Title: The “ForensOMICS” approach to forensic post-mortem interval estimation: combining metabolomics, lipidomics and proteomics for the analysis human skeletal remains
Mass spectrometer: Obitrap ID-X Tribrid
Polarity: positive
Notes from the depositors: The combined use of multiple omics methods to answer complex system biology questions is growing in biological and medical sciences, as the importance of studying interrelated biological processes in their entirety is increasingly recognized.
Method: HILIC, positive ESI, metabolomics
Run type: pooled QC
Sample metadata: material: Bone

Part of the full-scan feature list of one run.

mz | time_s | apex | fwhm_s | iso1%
161.9694 | 495 | 7.4e4 | 4 | -
308.8873 | 495 | 5.5e4 | 3 | -
481.2403 | 496 | 8.6e4 | 6 | 29
203.1388 | 496 | 8.3e4 | 4 | -
126.0548 | 497 | 2.7e5 | 8 | -
117.1384 | 497 | 8.6e4 | 23 | -
313.1979 | 498 | 7.4e4 | 4 | -
186.1235 | 499 | 3.1e5 | 4 | -
131.1177 | 500 | 1.5e5 | 4 | -
114.0911 | 500 | 8.4e4 | 3 | -
637.4679 | 501 | 2.0e5 | 7 | -
659.4809 | 501 | 2.0e5 | 15 | 41
144.1043 | 501 | 2.0e5 | 7 | -
432.2802 | 501 | 1.7e5 | 26 | -
726.0222 | 501 | 1.5e5 | 6 | -
286.1758 | 501 | 1.5e5 | 4 | -
615.9563 | 501 | 1.4e5 | 11 | -
571.4283 | 501 | 1.4e5 | 15 | -
593.9433 | 501 | 1.3e5 | 19 | -
792.0613 | 501 | 1.1e5 | 2 | -
494.8118 | 501 | 1.0e5 | 2 | -
601.4389 | 501 | 1.0e5 | 13 | -
557.4128 | 501 | 9.2e4 | 3 | -
527.4023 | 501 | 8.7e4 | 19 | 88
755.5307 | 501 | 8.3e4 | 5 | -
711.5043 | 501 | 8.2e4 | 27 | 34
535.4001 | 501 | 8.2e4 | 4 | 20
704.5101 | 501 | 7.5e4 | 5 | -
734.0195 | 501 | 6.8e4 | 2 | -
216.1339 | 501 | 6.4e4 | 5 | -
813.5720 | 501 | 6.2e4 | 26 | 114
327.2011 | 501 | 5.7e4 | 7 | -
301.1979 | 501 | 5.7e4 | 4 | -
284.2063 | 501 | 5.3e4 | 7 | -
242.1608 | 501 | 5.6e4 | 4 | -
202.1547 | 503 | 1.3e5 | 3 | -
254.1605 | 503 | 7.3e4 | 4 | -
681.9957 | 503 | 1.4e5 | 11 | 47
145.1080 | 503 | 8.2e4 | 4 | -
601.9407 | 503 | 6.8e4 | 16 | -
638.4712 | 503 | 5.3e4 | 16 | -
571.9300 | 504 | 9.8e4 | 8 | -
563.4022 | 504 | 5.2e4 | 6 | -
216.1451 | 505 | 5.4e4 | 8 | -
140.0679 | 506 | 3.8e5 | 3 | -
463.1915 | 506 | 7.8e4 | 3 | -
235.1649 | 506 | 2.7e5 | 3 | -
441.2093 | 506 | 1.8e5 | 4 | 27
257.1468 | 506 | 1.7e5 | 4 | -
176.1390 | 506 | 1.1e5 | 3 | -
271.1761 | 506 | 1.0e5 | 4 | -
156.0419 | 506 | 6.1e4 | 4 | -
696.4372 | 506 | 5.6e4 | 15 | -
226.1546 | 507 | 7.4e4 | 4 | -
689.9929 | 507 | 6.8e4 | 30 | -
118.4509 | 507 | 5.9e4 | 3 | -
173.4585 | 508 | 9.9e4 | 4 | -
280.0963 | 508 | 6.7e4 | 45 | -
130.0860 | 508 | 5.3e4 | 7 | -
681.4936 | 508 | 1.7e5 | 6 | -
623.4522 | 508 | 1.0e5 | 9 | 88
608.3852 | 508 | 9.0e4 | 4 | 24
579.4262 | 508 | 8.7e4 | 8 | -
118.4485 | 508 | 8.2e4 | 4 | -
667.9802 | 508 | 7.4e4 | 11 | -
118.1004 | 508 | 7.0e4 | 6 | -
549.9172 | 508 | 7.0e4 | 21 | 43
535.9015 | 508 | 6.0e4 | 3 | -
557.9145 | 508 | 5.5e4 | 7 | -
687.4319 | 508 | 5.4e4 | 8 | 65
513.3864 | 508 | 5.3e4 | 4 | -
652.4112 | 508 | 5.1e4 | 5 | -
703.5070 | 509 | 2.2e5 | 3 | 75
659.9826 | 509 | 1.7e5 | 5 | -
476.3062 | 509 | 1.6e5 | 11 | 28
388.2544 | 509 | 1.6e5 | 12 | -
725.5199 | 509 | 1.6e5 | 12 | 38
520.3323 | 509 | 1.5e5 | 3 | 23
645.4651 | 509 | 1.4e5 | 10 | 54
748.0345 | 509 | 1.3e5 | 3 | 55
769.5459 | 509 | 1.2e5 | 13 | 83
564.3585 | 509 | 1.1e5 | 11 | 26
354.2135 | 509 | 1.0e5 | 3 | -
372.2596 | 509 | 9.3e4 | 3 | -
733.5175 | 509 | 9.2e4 | 3 | -
328.2325 | 509 | 8.6e4 | 12 | -
791.5593 | 509 | 8.5e4 | 9 | -
712.0062 | 509 | 7.5e4 | 8 | -
200.1139 | 509 | 7.3e4 | 3 | -
665.4187 | 509 | 7.3e4 | 3 | -
756.0328 | 509 | 7.1e4 | 6 | 49
858.0996 | 509 | 7.1e4 | 2 | -
777.5439 | 509 | 6.6e4 | 10 | 64
643.4054 | 509 | 6.2e4 | 5 | 71
800.0586 | 509 | 5.8e4 | 10 | -
775.4832 | 509 | 5.8e4 | 3 | -
169.1696 | 509 | 5.4e4 | 6 | -
740.4639 | 509 | 5.2e4 | 5 | -
836.0873 | 509 | 5.1e4 | 10 | 68
130.1588 | 510 | 2.3e5 | 6 | -
337.1865 | 510 | 5.4e4 | 7 | -
200.1391 | 512 | 8.8e4 | 4 | -
615.4540 | 514 | 1.7e5 | 7 | -
609.2982 | 514 | 6.2e4 | 5 | 29
538.2613 | 514 | 7.2e4 | 4 | 22
345.1444 | 515 | 8.7e4 | 4 | 19
173.4588 | 517 | 7.3e4 | 3 | -
342.2131 | 517 | 7.5e4 | 9 | 20
313.1865 | 517 | 6.4e4 | 6 | -
125.9860 | 519 | 1.6e5 | 11 | -
306.8921 | 519 | 1.4e5 | 6 | -
303.8830 | 519 | 9.6e4 | 2 | -
189.1231 | 520 | 8.6e4 | 6 | -
162.1057 | 520 | 6.6e4 | 5 | -
316.1611 | 522 | 5.7e4 | 4 | -
117.1020 | 522 | 5.4e4 | 5 | -
385.1720 | 522 | 9.9e4 | 4 | 28
173.4603 | 522 | 5.6e4 | 3 | -
113.1071 | 523 | 1.3e5 | 5 | -
115.0864 | 523 | 8.2e4 | 5 | -
320.1712 | 524 | 1.1e5 | 4 | 14
167.0812 | 524 | 7.7e4 | 5 | -
328.1970 | 524 | 7.4e4 | 5 | -
383.2291 | 524 | 6.0e4 | 6 | -
726.5228 | 524 | 5.5e4 | 5 | -
538.2612 | 526 | 5.4e4 | 6 | -
339.2025 | 526 | 1.3e5 | 8 | 15
447.2325 | 526 | 5.3e4 | 7 | -
138.0547 | 527 | 1.3e5 | 4 | -
425.2507 | 527 | 5.3e4 | 6 | -
257.1604 | 528 | 1.0e5 | 4 | -
400.1826 | 528 | 5.8e4 | 3 | 29
175.1187 | 528 | 5.1e4 | 4 | -
117.1384 | 530 | 9.2e4 | 24 | -
130.1588 | 531 | 2.9e5 | 20 | -
242.1495 | 531 | 1.2e5 | 4 | 16
276.1008 | 531 | 7.2e4 | 4 | -
158.9638 | 531 | 6.6e4 | 5 | -
228.1450 | 532 | 9.2e4 | 4 | -
126.0547 | 533 | 3.2e5 | 16 | -
272.1600 | 533 | 1.1e5 | 5 | 13
279.1422 | 533 | 1.0e5 | 5 | -
157.0969 | 533 | 7.6e4 | 5 | -
223.1072 | 533 | 6.7e4 | 4 | -
220.9342 | 533 | 6.4e4 | 10 | -
281.9041 | 534 | 1.8e5 | 5 | -
216.9223 | 534 | 1.1e5 | 6 | -
349.8917 | 534 | 1.1e5 | 5 | -
288.9215 | 534 | 9.9e4 | 8 | -
393.2098 | 534 | 7.1e4 | 11 | -
267.1427 | 534 | 5.3e4 | 7 | -
420.8850 | 535 | 7.1e4 | 3 | -
556.8591 | 535 | 6.4e4 | 4 | -
488.8721 | 535 | 6.0e4 | 4 | -
692.8341 | 535 | 5.3e4 | 3 | -
299.1821 | 535 | 3.2e5 | 6 | 14
621.8407 | 535 | 9.2e4 | 3 | -
553.8534 | 535 | 8.6e4 | 3 | -
349.1832 | 535 | 6.2e4 | 12 | -
624.8465 | 535 | 5.8e4 | 3 | -
608.8763 | 535 | 5.7e4 | 10 | -
825.8025 | 535 | 5.3e4 | 3 | -
217.1047 | 536 | 8.1e4 | 9 | -
261.1305 | 536 | 5.9e4 | 9 | -
173.4610 | 537 | 9.4e4 | 6 | -
131.0813 | 537 | 8.6e4 | 5 | -
435.2326 | 537 | 6.4e4 | 4 | -
305.1567 | 537 | 5.4e4 | 10 | -
736.8565 | 538 | 2.5e5 | 6 | 14
309.1529 | 538 | 2.4e5 | 3 | 11
873.3324 | 538 | 1.8e5 | 6 | 9
941.3202 | 538 | 1.7e5 | 6 | 67
805.3454 | 538 | 1.3e5 | 6 | -
287.1823 | 538 | 1.2e5 | 4 | -
737.3584 | 538 | 7.0e4 | 6 | 51
205.0693 | 538 | 6.9e4 | 3 | -
376.1958 | 538 | 6.2e4 | 3 | -
294.9385 | 538 | 4.1e5 | 7 | 6
477.2430 | 538 | 1.2e5 | 3 | 25
489.2431 | 538 | 1.0e5 | 3 | 25
489.2067 | 538 | 9.9e4 | 3 | -
518.2695 | 538 | 8.2e4 | 3 | 25
447.2327 | 538 | 5.7e4 | 3 | -
907.3260 | 539 | 1.8e5 | 6 | 115
253.1268 | 539 | 1.5e5 | 4 | 10
357.1534 | 539 | 1.5e5 | 3 | -
167.0788 | 539 | 1.0e5 | 7 | -
324.1639 | 539 | 8.6e4 | 3 | -
380.1909 | 539 | 7.6e4 | 2 | -
161.1031 | 539 | 7.6e4 | 4 | -
140.0680 | 539 | 7.4e4 | 3 | -
265.1268 | 539 | 7.0e4 | 3 | -
437.2356 | 539 | 5.9e4 | 12 | -
280.1264 | 539 | 5.5e4 | 2 | -
173.0782 | 539 | 5.1e4 | 8 | -
839.3384 | 539 | 2.0e5 | 6 | 96
975.3138 | 539 | 1.7e5 | 6 | 97
173.4585 | 539 | 9.4e4 | 6 | -
805.8460 | 539 | 8.8e4 | 6 | -
771.3516 | 539 | 7.9e4 | 6 | 19
350.1799 | 541 | 2.2e5 | 4 | 15
328.1968 | 541 | 5.3e4 | 9 | -
313.1978 | 541 | 8.4e4 | 4 | -
757.8156 | 542 | 6.1e4 | 5 | -
689.8286 | 542 | 5.7e4 | 4 | -
621.8408 | 542 | 8.1e4 | 4 | 16
162.0499 | 542 | 5.4e4 | 4 | -
118.0860 | 543 | 3.6e5 | 12 | 7
417.8794 | 543 | 1.1e5 | 5 | -
349.8918 | 543 | 1.1e5 | 9 | -
269.1717 | 543 | 6.0e4 | 3 | -
281.9041 | 544 | 2.1e5 | 7 | -
301.1865 | 544 | 6.5e4 | 5 | -
314.1342 | 544 | 6.2e4 | 7 | -
557.4119 | 544 | 5.4e4 | 3 | -
141.0656 | 545 | 1.9e5 | 5 | -
116.0701 | 546 | 6.7e4 | 2 | -
133.1332 | 547 | 2.9e5 | 5 | 5
145.0969 | 547 | 1.9e5 | 26 | 12
111.0914 | 547 | 8.0e4 | 16 | -
323.1685 | 547 | 7.3e4 | 6 | -
130.1588 | 547 | 2.3e5 | 23 | -
186.2213 | 547 | 9.9e4 | 42 | -
228.2682 | 547 | 9.5e4 | 16 | -
117.1384 | 549 | 1.5e5 | 15 | -
296.0089 | 549 | 5.1e4 | 5 | -
126.0547 | 549 | 3.2e5 | 15 | -
160.0343 | 549 | 1.3e5 | 5 | -
350.9623 | 549 | 5.7e4 | 6 | -
162.1122 | 550 | 2.7e5 | 6 | 7
273.1666 | 550 | 1.8e5 | 4 | 9
392.1907 | 550 | 1.1e5 | 4 | 18
270.1557 | 550 | 2.8e5 | 5 | 11
370.2086 | 550 | 7.4e4 | 5 | 19
182.0897 | 550 | 6.2e4 | 5 | -
271.1760 | 550 | 5.2e4 | 5 | -
380.1909 | 550 | 5.1e4 | 5 | -
243.1448 | 551 | 1.9e5 | 5 | 10
265.1268 | 551 | 1.8e5 | 4 | 12
426.1984 | 552 | 1.3e5 | 4 | 20
448.1802 | 552 | 9.9e4 | 6 | 19
343.1974 | 553 | 7.9e4 | 4 | -
130.0861 | 553 | 1.4e5 | 4 | -
182.0809 | 554 | 1.2e5 | 5 | -
369.2135 | 554 | 8.5e4 | 6 | -
226.0448 | 554 | 8.0e4 | 5 | -
324.1640 | 554 | 5.2e4 | 4 | -
325.9668 | 555 | 6.9e4 | 5 | -
118.0860 | 556 | 2.8e5 | 8 | -
393.9546 | 556 | 6.3e4 | 4 | -
400.2190 | 556 | 5.3e4 | 4 | -
242.1496 | 557 | 9.7e4 | 6 | -
433.2168 | 557 | 5.4e4 | 3 | -
340.1977 | 558 | 1.3e5 | 4 | 17
362.1798 | 558 | 1.3e5 | 4 | 17
187.1074 | 559 | 1.7e5 | 4 | 9
184.9852 | 560 | 9.6e4 | 2 | -
306.8939 | 560 | 8.7e4 | 12 | -
139.9876 | 560 | 7.1e4 | 2 | -
245.1492 | 561 | 8.4e4 | 7 | -
497.2714 | 562 | 5.9e4 | 7 | -
513.2298 | 563 | 5.2e4 | 3 | -
216.9224 | 563 | 7.0e4 | 9 | -
294.9384 | 563 | 6.0e4 | 8 | -
214.1296 | 564 | 2.2e5 | 4 | 9
243.1448 | 564 | 1.3e5 | 5 | -
430.9134 | 564 | 1.1e5 | 8 | -
362.9261 | 564 | 9.0e4 | 8 | -
173.4588 | 564 | 5.7e4 | 12 | -
265.1267 | 565 | 1.7e5 | 4 | 9
442.1929 | 565 | 1.6e5 | 3 | 15
238.1159 | 565 | 6.7e4 | 4 | -
498.9006 | 565 | 6.0e4 | 7 | -
301.2341 | 565 | 1.8e5 | 5 | 13
329.1814 | 565 | 6.7e4 | 4 | -
335.2184 | 566 | 1.2e5 | 5 | 16
539.2449 | 566 | 8.1e4 | 6 | 23
143.0813 | 566 | 7.1e4 | 5 | -
601.9402 | 566 | 6.2e4 | 3 | 38
284.2063 | 566 | 5.3e4 | 8 | -
172.1077 | 567 | 7.2e4 | 5 | -
194.0897 | 567 | 1.2e5 | 4 | -
228.1338 | 567 | 7.8e4 | 5 | -
452.9569 | 567 | 7.6e4 | 4 | -
350.1796 | 567 | 7.5e4 | 4 | -
463.2278 | 567 | 5.4e4 | 4 | -
316.9819 | 568 | 2.0e5 | 3 | -
148.0036 | 568 | 1.8e5 | 5 | -
267.1425 | 568 | 1.1e5 | 4 | 9
237.9728 | 568 | 1.1e5 | 5 | -
174.1234 | 568 | 1.1e5 | 4 | -
384.9699 | 568 | 9.6e4 | 4 | -
245.1603 | 568 | 6.2e4 | 4 | -
420.0150 | 568 | 5.6e4 | 2 | -
463.9784 | 568 | 5.3e4 | 3 | -
286.1867 | 569 | 1.6e5 | 4 | 10
305.9601 | 569 | 2.7e5 | 6 | -
373.9481 | 569 | 7.1e4 | 6 | -
366.1748 | 569 | 6.7e4 | 3 | -
522.2637 | 569 | 6.7e4 | 4 | -
242.1494 | 569 | 6.0e4 | 3 | -
441.9351 | 569 | 6.0e4 | 6 | -
427.2406 | 569 | 5.2e4 | 3 | -
130.1588 | 570 | 2.3e5 | 8 | -
356.2038 | 570 | 1.1e5 | 7 | -
509.9219 | 570 | 6.2e4 | 6 | -
335.1684 | 570 | 9.7e4 | 6 | -
272.1600 | 570 | 7.5e4 | 6 | 17
313.1865 | 570 | 5.6e4 | 5 | -
336.1637 | 572 | 1.9e5 | 4 | 12
314.1817 | 572 | 8.2e4 | 4 | -
792.0600 | 572 | 6.0e4 | 19 | -
165.0632 | 574 | 1.3e5 | 3 | -
430.9135 | 574 | 2.1e5 | 13 | 9
362.9262 | 574 | 1.6e5 | 13 | -
205.1180 | 574 | 1.3e5 | 4 | -
498.9008 | 574 | 1.3e5 | 12 | -
258.1308 | 574 | 1.3e5 | 4 | 11
294.9384 | 574 | 8.9e4 | 16 | -
189.1230 | 574 | 8.6e4 | 3 | -
173.4608 | 574 | 6.8e4 | 12 | -
380.1907 | 574 | 5.3e4 | 5 | -
566.8876 | 575 | 8.4e4 | 12 | -
216.9224 | 575 | 8.2e4 | 17 | -
158.9638 | 576 | 2.1e5 | 18 | -
288.9215 | 576 | 1.8e5 | 18 | -
417.8794 | 576 | 6.2e4 | 18 | -
424.8968 | 576 | 5.6e4 | 16 | -
265.1267 | 578 | 3.6e5 | 4 | 11
168.0741 | 578 | 9.0e4 | 4 | -
243.1448 | 578 | 8.9e4 | 8 | -
490.2382 | 579 | 5.9e4 | 4 | -
419.2014 | 580 | 7.6e4 | 5 | 25
397.2194 | 580 | 7.3e4 | 5 | -
330.1880 | 582 | 9.2e4 | 4 | -
173.4596 | 582 | 6.5e4 | 4 | -
355.1976 | 582 | 5.5e4 | 5 | -
356.1927 | 583 | 1.7e5 | 4 | 18
378.1751 | 583 | 1.3e5 | 3 | 18
182.0898 | 583 | 7.9e4 | 4 | -
328.1970 | 583 | 6.5e4 | 8 | -
733.5169 | 583 | 5.8e4 | 28 | -
813.5713 | 583 | 5.3e4 | 6 | -
259.1510 | 585 | 1.8e5 | 5 | -
230.0955 | 585 | 6.8e4 | 4 | -
130.1588 | 585 | 2.3e5 | 14 | -
396.2241 | 585 | 1.4e5 | 6 | 19
535.3994 | 585 | 5.6e4 | 14 | -
122.0809 | 586 | 9.2e4 | 5 | -
239.1111 | 586 | 9.1e4 | 5 | -
407.2013 | 587 | 9.3e4 | 4 | 17
366.1749 | 587 | 7.3e4 | 6 | -
350.1798 | 587 | 6.0e4 | 7 | -
418.2060 | 587 | 5.5e4 | 6 | -
336.1637 | 587 | 5.8e4 | 6 | -
534.2638 | 587 | 5.4e4 | 4 | -
329.0915 | 588 | 1.6e5 | 3 | -
312.0149 | 588 | 1.5e5 | 5 | -
307.1096 | 588 | 1.3e5 | 3 | -
244.0276 | 588 | 1.0e5 | 5 | -
133.0735 | 588 | 9.9e4 | 4 | -
397.0793 | 588 | 8.6e4 | 3 | -
285.1277 | 588 | 6.5e4 | 3 | -
173.4601 | 588 | 5.5e4 | 6 | -
130.1588 | 589 | 2.3e5 | 2 | -
114.0659 | 589 | 1.4e5 | 6 | -
320.9626 | 589 | 5.1e4 | 5 | -
307.1371 | 589 | 3.5e5 | 4 | 12
285.1552 | 589 | 2.3e5 | 6 | 25
244.1287 | 589 | 1.9e5 | 4 | 11
210.0845 | 589 | 1.6e5 | 4 | -
490.2380 | 589 | 1.4e5 | 5 | 18
188.1026 | 589 | 1.2e5 | 5 | -
298.9806 | 589 | 1.0e5 | 5 | -
523.0003 | 589 | 6.2e4 | 3 | -
437.2354 | 589 | 5.8e4 | 6 | -
468.2563 | 589 | 5.8e4 | 5 | -
366.9687 | 589 | 5.6e4 | 5 | -
322.1479 | 590 | 1.5e5 | 4 | -
300.1661 | 591 | 1.2e5 | 4 | -
392.1904 | 591 | 5.3e4 | 4 | -
295.1371 | 591 | 5.1e4 | 6 | -
118.0860 | 592 | 2.2e5 | 43 | -
341.1817 | 592 | 1.5e5 | 5 | 17
130.1588 | 592 | 2.1e5 | 12 | -
467.2606 | 593 | 5.5e4 | 6 | -
216.9223 | 593 | 5.7e4 | 9 | -
362.9261 | 594 | 5.8e4 | 7 | -
430.9134 | 594 | 5.5e4 | 9 | -
281.9040 | 594 | 1.5e5 | 10 | -
356.9092 | 594 | 5.4e4 | 7 | -
141.9583 | 596 | 1.8e5 | 3 | -
174.4592 | 597 | 7.9e4 | 7 | 43
299.1708 | 597 | 6.1e4 | 5 | -
168.0740 | 599 | 1.7e5 | 5 | -
398.2033 | 599 | 6.4e4 | 5 | -
437.2117 | 599 | 5.1e4 | 5 | -
253.1267 | 600 | 1.1e5 | 4 | -
287.2186 | 600 | 8.8e4 | 4 | -
173.4585 | 600 | 7.6e4 | 4 | -
